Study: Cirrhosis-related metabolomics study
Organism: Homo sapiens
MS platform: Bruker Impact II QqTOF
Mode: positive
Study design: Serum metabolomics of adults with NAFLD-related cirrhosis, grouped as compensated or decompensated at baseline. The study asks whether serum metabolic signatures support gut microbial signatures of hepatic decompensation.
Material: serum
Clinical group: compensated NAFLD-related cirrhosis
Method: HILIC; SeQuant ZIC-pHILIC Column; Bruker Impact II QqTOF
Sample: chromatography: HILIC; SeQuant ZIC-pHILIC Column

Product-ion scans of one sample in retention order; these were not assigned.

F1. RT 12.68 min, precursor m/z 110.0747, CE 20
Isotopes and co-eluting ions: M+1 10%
1. 81.046,52
2. 82.053,100
3. 83.060,70
4. 110.071,50

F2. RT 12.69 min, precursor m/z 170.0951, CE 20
1. 96.068,67
2. 124.087,100

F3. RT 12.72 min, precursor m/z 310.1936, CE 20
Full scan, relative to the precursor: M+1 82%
1. 223.111,9
2. 295.169,100
3. 296.172,21

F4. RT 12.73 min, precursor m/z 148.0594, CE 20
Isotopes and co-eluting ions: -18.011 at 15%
1. 84.044,100

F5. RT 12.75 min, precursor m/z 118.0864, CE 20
1. 118.086,100

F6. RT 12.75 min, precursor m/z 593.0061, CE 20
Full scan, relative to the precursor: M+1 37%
1. 133.028,54
2. 248.022,100
3. 363.015,60

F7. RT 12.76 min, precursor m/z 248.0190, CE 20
1. 88.075,21
2. 116.001,60
3. 133.028,75
4. 246.206,100

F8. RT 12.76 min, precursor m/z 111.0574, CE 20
1. 82.053,74
2. 83.061,71
3. 111.055,100

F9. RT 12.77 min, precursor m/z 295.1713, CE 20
1. 295.168,100

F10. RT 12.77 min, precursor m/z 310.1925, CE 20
1. 223.109,7
2. 295.169,100
3. 296.174,20
4. 297.180,3

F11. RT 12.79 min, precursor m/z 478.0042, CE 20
1. 133.028,100
2. 248.018,54

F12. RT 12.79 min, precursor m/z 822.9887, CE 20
1. 248.022,96
2. 478.009,95
3. 593.000,100

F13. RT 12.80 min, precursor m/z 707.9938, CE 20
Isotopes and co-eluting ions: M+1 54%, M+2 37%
1. 133.028,53
2. 248.022,100
3. 363.018,96
4. 478.007,89

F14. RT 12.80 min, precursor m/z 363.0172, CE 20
1. 133.028,100

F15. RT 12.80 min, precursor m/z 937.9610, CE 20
1. 478.008,22
2. 593.007,100
3. 595.001,22
4. 707.995,66

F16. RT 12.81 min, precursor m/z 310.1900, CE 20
1. 223.111,4
2. 295.169,100
3. 296.173,20
4. 297.180,3

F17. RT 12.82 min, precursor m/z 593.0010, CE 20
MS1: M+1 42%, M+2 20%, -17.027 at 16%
1. 133.028,67
2. 230.993,31
3. 248.021,100
4. 363.015,72

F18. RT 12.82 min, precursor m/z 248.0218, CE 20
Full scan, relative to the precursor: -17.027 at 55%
1. 88.076,22
2. 116.002,35
3. 133.028,69
4. 246.206,100

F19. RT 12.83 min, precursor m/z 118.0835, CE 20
1. 118.086,100

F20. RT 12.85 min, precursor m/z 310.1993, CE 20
1. 223.110,4
2. 295.169,100
3. 296.173,21
4. 297.179,4

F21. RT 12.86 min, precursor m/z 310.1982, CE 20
1. 223.113,5
2. 295.170,100
3. 296.172,22
4. 297.182,4

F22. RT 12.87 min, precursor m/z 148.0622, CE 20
1. 84.044,100

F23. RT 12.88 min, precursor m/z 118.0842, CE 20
1. 118.086,100

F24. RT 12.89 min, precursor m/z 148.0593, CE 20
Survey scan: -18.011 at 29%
1. 84.045,100

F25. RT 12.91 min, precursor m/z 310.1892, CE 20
1. 295.169,100
2. 296.172,15
3. 297.185,5

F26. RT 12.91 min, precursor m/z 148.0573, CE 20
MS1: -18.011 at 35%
1. 84.044,100

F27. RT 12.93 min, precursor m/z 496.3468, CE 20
1. 184.072,100

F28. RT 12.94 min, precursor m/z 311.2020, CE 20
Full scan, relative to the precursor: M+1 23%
1. 295.169,100
2. 296.173,21
3. 311.201,29

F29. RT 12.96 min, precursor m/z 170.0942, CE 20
1. 124.087,100

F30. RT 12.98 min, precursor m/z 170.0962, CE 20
1. 96.068,49
2. 124.087,100
3. 170.093,35

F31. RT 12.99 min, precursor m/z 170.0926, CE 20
1. 124.087,100

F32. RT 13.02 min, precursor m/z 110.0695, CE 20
1. 81.045,55
2. 82.052,100
3. 83.060,49
4. 93.045,45
5. 110.072,66

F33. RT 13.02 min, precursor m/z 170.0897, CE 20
1. 124.086,100

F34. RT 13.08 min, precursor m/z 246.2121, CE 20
1. 88.075,100
2. 228.196,70

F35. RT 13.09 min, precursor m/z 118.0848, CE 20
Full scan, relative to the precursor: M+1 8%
1. 118.087,100

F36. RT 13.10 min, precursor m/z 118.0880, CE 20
1. 118.087,100

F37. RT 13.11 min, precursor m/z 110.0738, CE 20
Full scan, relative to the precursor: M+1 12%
1. 82.053,100
2. 83.060,61

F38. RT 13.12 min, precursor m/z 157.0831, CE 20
1. 82.053,10
2. 83.060,20
3. 93.045,11
4. 95.061,7
5. 110.072,100
6. 111.075,5

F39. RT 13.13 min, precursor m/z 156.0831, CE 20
1. 81.045,4
2. 82.053,8
3. 83.061,19
4. 93.045,10
5. 95.061,9
6. 110.072,100
7. 111.075,6

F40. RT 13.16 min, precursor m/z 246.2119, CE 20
1. 88.076,100

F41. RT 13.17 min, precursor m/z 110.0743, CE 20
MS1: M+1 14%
1. 82.052,100
2. 83.061,82

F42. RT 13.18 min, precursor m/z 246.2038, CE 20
1. 88.076,33
2. 246.207,100

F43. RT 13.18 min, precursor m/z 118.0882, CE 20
1. 118.087,100

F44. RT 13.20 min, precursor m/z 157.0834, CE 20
1. 81.045,4
2. 82.053,7
3. 83.061,21
4. 93.045,14
5. 95.061,9
6. 110.072,100
7. 111.075,5

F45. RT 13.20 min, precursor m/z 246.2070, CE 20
1. 88.076,26
2. 246.206,100

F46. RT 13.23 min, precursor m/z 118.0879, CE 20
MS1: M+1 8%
1. 72.081,23
2. 118.087,100

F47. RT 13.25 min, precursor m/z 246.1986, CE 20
1. 81.070,100
2. 88.076,99

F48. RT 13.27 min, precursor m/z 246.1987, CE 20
1. 228.193,100

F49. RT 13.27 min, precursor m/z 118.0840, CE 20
1. 118.086,100

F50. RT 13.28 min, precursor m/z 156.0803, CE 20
1. 81.045,3
2. 82.053,9
3. 83.061,19
4. 93.045,13
5. 95.061,8
6. 110.072,100
7. 111.074,4
8. 156.076,7

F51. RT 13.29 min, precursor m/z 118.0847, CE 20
1. 118.086,100

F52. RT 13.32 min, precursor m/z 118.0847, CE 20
1. 118.086,100

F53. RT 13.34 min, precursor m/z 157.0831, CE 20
1. 81.045,5
2. 82.053,9
3. 83.060,22
4. 93.045,12
5. 95.060,9
6. 110.072,100
7. 111.074,6

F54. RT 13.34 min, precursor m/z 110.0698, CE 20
1. 82.053,100
2. 110.071,53

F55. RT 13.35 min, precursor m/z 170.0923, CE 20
1. 124.086,100

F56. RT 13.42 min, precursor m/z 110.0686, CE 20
1. 82.053,100
2. 83.061,86
3. 110.071,96

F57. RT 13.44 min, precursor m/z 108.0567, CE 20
1. 81.045,100

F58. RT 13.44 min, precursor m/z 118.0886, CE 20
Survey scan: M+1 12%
1. 118.086,100

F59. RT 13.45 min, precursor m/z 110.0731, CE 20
1. 82.053,100
2. 83.061,67
3. 110.071,80

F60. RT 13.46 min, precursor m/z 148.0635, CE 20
1. 84.045,100

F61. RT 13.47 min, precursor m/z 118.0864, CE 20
1. 118.086,100

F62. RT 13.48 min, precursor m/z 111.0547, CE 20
1. 82.053,90
2. 111.055,100

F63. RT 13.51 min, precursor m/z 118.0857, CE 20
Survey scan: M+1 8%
1. 118.087,100

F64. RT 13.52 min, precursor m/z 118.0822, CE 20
1. 118.086,100

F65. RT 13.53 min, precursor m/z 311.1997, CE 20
1. 156.077,100
2. 311.200,65

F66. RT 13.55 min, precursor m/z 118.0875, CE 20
1. 118.087,100

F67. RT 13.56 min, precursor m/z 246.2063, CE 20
1. 246.205,100

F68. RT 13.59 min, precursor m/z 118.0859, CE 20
1. 118.086,100

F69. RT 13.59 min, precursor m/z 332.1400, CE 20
1. 178.058,64
2. 332.140,100

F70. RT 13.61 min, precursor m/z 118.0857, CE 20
1. 118.087,100

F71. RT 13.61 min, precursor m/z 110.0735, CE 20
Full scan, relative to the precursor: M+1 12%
1. 82.053,85
2. 83.061,100
3. 110.072,65

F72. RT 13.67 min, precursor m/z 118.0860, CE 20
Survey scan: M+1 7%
1. 118.086,100

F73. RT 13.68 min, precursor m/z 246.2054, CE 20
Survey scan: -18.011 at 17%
1. 88.075,34
2. 246.205,100

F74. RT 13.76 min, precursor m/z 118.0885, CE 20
1. 118.086,100
